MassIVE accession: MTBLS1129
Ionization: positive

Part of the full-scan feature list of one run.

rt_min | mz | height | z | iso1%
4.13 | 570.180 | 4.3e4 | 3 | 89
4.13 | 687.827 | 4.3e4 | - | -
4.13 | 687.627 | 4.0e4 | - | -
4.13 | 575.186 | 3.7e4 | - | -
4.13 | 861.762 | 3.6e4 | - | -
4.13 | 688.823 | 3.6e4 | - | -
4.13 | 583.836 | 3.5e4 | - | -
4.13 | 694.004 | 3.3e4 | - | -
4.13 | 584.835 | 3.1e4 | - | -
4.13 | 694.203 | 3.1e4 | - | -
4.13 | 685.395 | 2.9e4 | - | -
4.13 | 692.625 | 2.6e4 | - | -
4.13 | 695.403 | 2.5e4 | - | -
4.13 | 860.029 | 2.4e4 | - | -
4.13 | 767.467 | 2.2e4 | - | -
4.13 | 689.397 | 2.0e4 | - | -
4.13 | 494.300 | 1.9e4 | - | -
4.13 | 626.381 | 1.8e4 | - | -
4.13 | 587.545 | 5.8e4 | - | -
4.13 | 581.349 | 5.7e4 | 3 | 93
4.13 | 584.024 | 5.5e4 | 3 | 114
4.13 | 583.195 | 5.5e4 | 2 | 97
4.13 | 871.528 | 5.4e4 | 2 | 58
4.13 | 696.435 | 5.3e4 | - | -
4.13 | 871.779 | 5.2e4 | 1 | 44
4.13 | 588.521 | 4.2e4 | - | -
4.13 | 696.632 | 4.0e4 | - | -
4.13 | 870.035 | 4.0e4 | 2 | 163
4.13 | 702.227 | 3.7e4 | - | -
4.13 | 579.363 | 3.6e4 | - | -
4.13 | 691.634 | 3.2e4 | - | -
4.13 | 582.334 | 3.2e4 | - | -
4.13 | 582.542 | 2.3e4 | - | -
4.13 | 899.544 | 1.8e4 | - | -
4.14 | 591.047 | 5.6e4 | 1 | 36
4.14 | 585.024 | 5.4e4 | - | -
4.14 | 590.872 | 5.2e4 | - | -
4.14 | 882.283 | 4.1e4 | 2 | 126
4.14 | 881.045 | 3.7e4 | - | -
4.14 | 590.550 | 3.7e4 | - | -
4.14 | 702.612 | 3.2e4 | - | -
4.14 | 590.194 | 3.1e4 | - | -
4.14 | 702.410 | 3.0e4 | - | -
4.14 | 605.849 | 3.0e4 | - | -
4.14 | 703.008 | 2.8e4 | - | -
4.14 | 589.337 | 2.7e4 | - | -
4.14 | 714.437 | 2.7e4 | - | -
4.14 | 701.426 | 2.6e4 | - | -
4.14 | 695.005 | 2.4e4 | - | -
4.14 | 707.213 | 2.2e4 | - | -
4.14 | 882.534 | 5.4e4 | 2 | 54
4.14 | 710.429 | 5.3e4 | - | -
4.14 | 597.198 | 5.1e4 | 2 | 62
4.14 | 595.847 | 5.1e4 | 2 | 66
4.14 | 592.361 | 4.8e4 | 3 | 84
4.14 | 717.248 | 4.6e4 | - | -
4.14 | 893.790 | 4.5e4 | - | -
4.14 | 591.190 | 4.5e4 | - | -
4.14 | 603.527 | 4.4e4 | - | -
4.14 | 221.138 | 4.1e4 | - | -
4.14 | 714.043 | 3.8e4 | - | -
4.14 | 718.050 | 3.4e4 | - | -
4.14 | 177.112 | 3.3e4 | - | -
4.14 | 723.437 | 3.2e4 | - | -
4.14 | 711.415 | 3.1e4 | - | -
4.14 | 593.189 | 2.9e4 | - | -
4.14 | 309.194 | 2.2e4 | - | -
4.14 | 503.305 | 2.2e4 | - | -
4.14 | 713.015 | 2.1e4 | - | -
4.14 | 516.313 | 1.9e4 | - | -
4.14 | 704.213 | 1.7e4 | - | -
4.15 | 717.854 | 6.1e4 | - | -
4.15 | 605.709 | 6.0e4 | 1 | 61
4.15 | 598.052 | 6.0e4 | - | -
4.15 | 892.302 | 5.6e4 | 2 | 73
4.15 | 903.563 | 5.1e4 | - | -
4.15 | 893.540 | 5.0e4 | - | -
4.15 | 904.549 | 4.8e4 | 2 | 57
4.15 | 612.207 | 4.4e4 | - | -
4.15 | 904.792 | 4.2e4 | - | -
4.15 | 606.851 | 3.7e4 | 2 | 79
4.15 | 722.844 | 2.8e4 | - | -
4.15 | 720.416 | 2.7e4 | - | -
4.15 | 503.311 | 2.6e4 | - | -
4.15 | 723.044 | 2.6e4 | - | -
4.15 | 603.849 | 2.5e4 | - | -
4.15 | 726.658 | 5.9e4 | - | -
4.15 | 613.059 | 5.8e4 | - | -
4.15 | 610.855 | 5.5e4 | 2 | 43
4.15 | 605.203 | 4.3e4 | - | -
4.15 | 610.533 | 4.2e4 | - | -
4.15 | 531.760 | 4.1e4 | - | -
4.15 | 531.611 | 3.9e4 | - | -
4.15 | 616.878 | 3.8e4 | - | -
4.15 | 600.050 | 3.8e4 | - | -
4.15 | 614.355 | 3.7e4 | - | -
4.15 | 601.375 | 3.4e4 | - | -
4.15 | 610.354 | 3.4e4 | - | -
4.15 | 723.446 | 3.1e4 | - | -
4.15 | 612.562 | 3.1e4 | - | -
